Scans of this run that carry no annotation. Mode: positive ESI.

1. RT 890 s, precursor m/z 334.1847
m/z:97.0968; int:28
m/z:101.0807; int:21
m/z:113.0972; int:20
m/z:115.1308; int:22
m/z:148.9534; int:21
m/z:169.1538; int:19
m/z:171.1068; int:26
m/z:215.1653; int:19
m/z:316.3337; int:57
m/z:317.2400; int:100

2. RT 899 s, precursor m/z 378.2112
m/z:97.1230; int:40
m/z:99.1242; int:57
m/z:101.1130; int:30
m/z:113.1523; int:47
m/z:115.1173; int:41
m/z:123.1181; int:33
m/z:157.0981; int:45
m/z:248.2302; int:33
m/z:360.2873; int:100
m/z:361.2543; int:85

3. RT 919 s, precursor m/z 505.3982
m/z:375.2975; int:5
m/z:417.3863; int:8
m/z:445.2257; int:12
m/z:447.3287; int:9
m/z:459.4626; int:5
m/z:469.3736; int:7
m/z:470.2708; int:8
m/z:487.3440; int:60
m/z:488.3345; int:20
m/z:505.4045; int:100

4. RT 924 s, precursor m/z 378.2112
m/z:99.0620; int:55
m/z:113.0773; int:37
m/z:115.0522; int:36
m/z:123.1134; int:32
m/z:157.0579; int:38
m/z:248.1666; int:23
m/z:318.1823; int:30
m/z:343.1811; int:22
m/z:360.2678; int:100
m/z:361.2318; int:61

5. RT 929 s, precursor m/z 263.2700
m/z:132.1347; int:100
m/z:245.1452; int:19

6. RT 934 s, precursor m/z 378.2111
m/z:97.0967; int:44
m/z:99.0800; int:55
m/z:113.0952; int:44
m/z:115.1556; int:52
m/z:157.1237; int:55
m/z:248.2450; int:36
m/z:343.2809; int:38
m/z:359.6654; int:30
m/z:360.2943; int:85
m/z:361.2362; int:100

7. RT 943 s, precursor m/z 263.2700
m/z:132.0978; int:100
m/z:245.1716; int:17

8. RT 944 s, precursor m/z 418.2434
m/z:127.1134; int:52
m/z:149.0801; int:15
m/z:275.1168; int:68
m/z:293.1419; int:25
m/z:331.3905; int:14
m/z:359.2864; int:25
m/z:363.1867; int:21
m/z:373.3133; int:13
m/z:401.3356; int:100
m/z:402.2157; int:36

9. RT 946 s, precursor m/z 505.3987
m/z:375.3936; int:10
m/z:417.3778; int:10
m/z:444.7393; int:9
m/z:445.3551; int:30
m/z:446.1556; int:11
m/z:447.4134; int:14
m/z:469.4329; int:12
m/z:487.3385; int:100
m/z:488.3159; int:40
m/z:496.9729; int:9

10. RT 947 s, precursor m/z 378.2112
m/z:97.1140; int:44
m/z:99.0385; int:57
m/z:101.0940; int:27
m/z:113.0923; int:38
m/z:115.0680; int:43
m/z:141.1367; int:33
m/z:157.1580; int:30
m/z:248.1382; int:43
m/z:360.2555; int:100
m/z:361.1219; int:84

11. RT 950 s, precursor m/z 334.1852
m/z:111.0789; int:16
m/z:112.9976; int:29
m/z:149.1289; int:24
m/z:157.1882; int:22
m/z:169.2187; int:22
m/z:171.1216; int:39
m/z:215.2043; int:35
m/z:299.2554; int:18
m/z:316.2473; int:68
m/z:317.1477; int:100

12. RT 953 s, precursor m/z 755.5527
m/z:184.0731; int:100
m/z:185.0766; int:12
m/z:272.2959; int:3
m/z:570.5460; int:45

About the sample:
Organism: Homo sapiens
Instrument: LTQ Velos ETD
Material: blood plasma
Method: LC-MS/MS lipidomics, positive mode
Data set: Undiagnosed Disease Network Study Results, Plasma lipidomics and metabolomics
